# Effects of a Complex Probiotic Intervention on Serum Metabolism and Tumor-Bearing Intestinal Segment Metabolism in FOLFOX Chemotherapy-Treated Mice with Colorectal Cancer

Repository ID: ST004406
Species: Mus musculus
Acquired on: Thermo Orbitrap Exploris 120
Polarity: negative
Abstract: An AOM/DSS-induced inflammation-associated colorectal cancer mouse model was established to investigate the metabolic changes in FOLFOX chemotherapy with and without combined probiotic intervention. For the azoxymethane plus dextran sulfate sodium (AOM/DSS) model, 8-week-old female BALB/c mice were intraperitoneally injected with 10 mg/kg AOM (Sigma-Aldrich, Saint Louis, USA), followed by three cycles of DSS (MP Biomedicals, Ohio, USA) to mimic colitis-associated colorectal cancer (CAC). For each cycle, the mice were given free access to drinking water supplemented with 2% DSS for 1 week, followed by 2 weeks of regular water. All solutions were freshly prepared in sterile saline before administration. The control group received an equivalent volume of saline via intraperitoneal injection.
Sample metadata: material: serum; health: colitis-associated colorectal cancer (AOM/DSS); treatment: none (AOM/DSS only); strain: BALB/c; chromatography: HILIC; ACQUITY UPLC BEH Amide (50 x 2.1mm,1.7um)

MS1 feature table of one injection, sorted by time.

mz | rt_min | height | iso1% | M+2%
227.004 | 5.10 | 9.1e4 | - | -
385.005 | 5.10 | 2.4e4 | - | -
304.999 | 5.10 | 2.0e4 | - | -
1088.400 | 5.10 | 1.7e4 | 126 | -
103.040 | 5.11 | 2.1e5 | - | -
451.874 | 5.11 | 1.9e4 | - | -
236.952 | 5.12 | 2.7e5 | - | -
250.980 | 5.12 | 1.6e4 | - | -
133.014 | 5.14 | 5.3e5 | - | -
391.907 | 5.14 | 4.8e5 | 24 | 16
88.988 | 5.14 | 4.2e5 | - | -
166.983 | 5.14 | 1.3e5 | - | -
154.947 | 5.14 | 8.2e4 | - | -
234.871 | 5.14 | 5.7e4 | - | -
244.960 | 5.14 | 4.3e4 | - | -
176.895 | 5.14 | 3.2e4 | - | -
293.890 | 5.14 | 3.0e4 | - | -
288.908 | 5.14 | 2.3e4 | - | -
313.930 | 5.15 | 1.8e6 | - | -
314.929 | 5.15 | 3.2e5 | - | -
315.926 | 5.15 | 1.7e5 | - | -
340.930 | 5.15 | 9.2e4 | - | -
82.954 | 5.15 | 7.2e4 | - | -
370.868 | 5.15 | 4.8e4 | - | -
234.913 | 5.15 | 3.8e4 | - | -
84.951 | 5.15 | 3.3e4 | - | -
117.928 | 5.15 | 2.4e4 | - | -
467.140 | 5.15 | 2.0e4 | - | -
209.030 | 5.15 | 1.9e4 | - | -
341.929 | 5.15 | 1.7e4 | - | -
373.971 | 5.15 | 1.6e4 | - | -
173.957 | 5.16 | 9.5e4 | - | -
469.884 | 5.16 | 9.0e4 | 30 | 20
237.957 | 5.16 | 4.6e4 | - | -
236.870 | 5.16 | 4.1e4 | - | -
306.856 | 5.16 | 3.3e4 | - | -
371.973 | 5.16 | 2.8e4 | - | -
318.847 | 5.16 | 2.4e4 | - | -
414.873 | 5.16 | 1.8e4 | - | -
382.976 | 5.16 | 1.6e4 | - | -
172.957 | 5.17 | 8.7e5 | - | -
232.978 | 5.17 | 1.3e5 | - | -
240.870 | 5.17 | 1.0e5 | - | -
310.901 | 5.17 | 8.8e4 | 23 | 13
238.869 | 5.17 | 7.5e4 | - | -
284.919 | 5.17 | 5.1e4 | - | -
239.871 | 5.17 | 4.9e4 | - | -
310.854 | 5.17 | 4.6e4 | - | -
242.872 | 5.17 | 3.9e4 | - | -
311.855 | 5.17 | 2.3e4 | - | -
294.887 | 5.17 | 2.0e4 | - | -
334.937 | 5.17 | 2.0e4 | - | -
141.016 | 5.19 | 6.5e5 | - | -
232.924 | 5.19 | 4.0e5 | - | -
195.905 | 5.19 | 3.6e5 | 9 | 5
116.928 | 5.19 | 1.8e5 | - | -
192.911 | 5.19 | 1.1e5 | - | -
372.970 | 5.19 | 1.0e5 | - | -
174.954 | 5.19 | 6.7e4 | - | -
312.856 | 5.19 | 4.7e4 | - | -
428.837 | 5.19 | 4.3e4 | - | -
334.896 | 5.19 | 4.0e4 | - | -
256.919 | 5.19 | 4.0e4 | - | -
304.927 | 5.19 | 3.5e4 | - | -
292.945 | 5.19 | 3.2e4 | - | -
384.833 | 5.19 | 2.6e4 | - | -
396.864 | 5.19 | 2.6e4 | - | -
314.857 | 5.19 | 2.6e4 | - | -
316.847 | 5.19 | 2.3e4 | - | -
308.854 | 5.19 | 2.2e4 | - | -
430.835 | 5.19 | 1.8e4 | - | -
162.893 | 5.19 | 1.6e4 | - | -
350.860 | 5.20 | 1.9e5 | 28 | 16
292.891 | 5.20 | 1.5e5 | - | -
196.994 | 5.20 | 1.3e5 | - | -
208.934 | 5.20 | 1.2e5 | - | -
196.903 | 5.20 | 1.1e5 | - | -
233.923 | 5.20 | 6.5e4 | - | -
237.870 | 5.20 | 6.5e4 | - | -
444.904 | 5.20 | 5.8e4 | - | -
234.921 | 5.20 | 4.9e4 | - | -
309.855 | 5.20 | 4.1e4 | - | -
156.001 | 5.20 | 2.2e4 | - | -
233.978 | 5.20 | 1.7e4 | - | -
389.832 | 5.21 | 2.0e4 | - | -
386.831 | 5.21 | 1.8e4 | - | -
450.947 | 5.21 | 1.7e4 | - | -
167.983 | 5.21 | 1.7e4 | - | -
210.931 | 5.23 | 5.4e4 | - | -
390.832 | 5.23 | 4.6e4 | - | -
256.960 | 5.23 | 3.5e4 | - | -
388.831 | 5.23 | 3.1e4 | - | -
387.832 | 5.23 | 2.8e4 | - | -
348.934 | 5.23 | 2.3e4 | - | -
286.910 | 5.24 | 4.9e4 | - | -
254.960 | 5.24 | 3.9e4 | - | -
496.884 | 5.24 | 1.8e4 | - | -
337.897 | 5.25 | 3.6e4 | - | -
281.240 | 5.27 | 2.7e4 | - | -
360.933 | 5.31 | 2.5e4 | - | -
88.988 | 5.35 | 1.1e5 | - | -
500.903 | 5.38 | 1.9e4 | - | -
344.957 | 5.38 | 1.8e4 | - | -
522.884 | 5.39 | 2.1e4 | - | -
418.902 | 5.47 | 7.3e4 | - | -
181.009 | 5.47 | 1.9e4 | - | -
434.874 | 5.49 | 3.9e4 | - | -
252.884 | 5.49 | 2.6e4 | - | -
94.980 | 5.50 | 1.2e5 | - | -
538.860 | 5.50 | 2.8e4 | - | -
516.877 | 5.52 | 2.1e4 | - | -
254.881 | 5.53 | 2.7e4 | - | -
419.901 | 5.53 | 1.9e4 | - | -
554.834 | 5.53 | 1.7e4 | - | -
440.884 | 5.54 | 2.3e4 | - | -
417.904 | 5.54 | 2.2e4 | - | -
499.148 | 5.58 | 1.8e4 | - | -
94.980 | 5.60 | 2.1e5 | - | -
274.879 | 5.60 | 8.4e4 | - | -
272.882 | 5.61 | 9.7e5 | - | -
273.882 | 5.61 | 2.0e5 | - | -
270.888 | 5.61 | 5.2e4 | - | -
485.133 | 5.61 | 1.7e4 | - | -
112.955 | 5.64 | 1.6e4 | - | -
116.928 | 5.74 | 1.2e5 | - | -
248.893 | 5.86 | 1.8e4 | - | -
119.017 | 5.98 | 5.2e5 | - | -
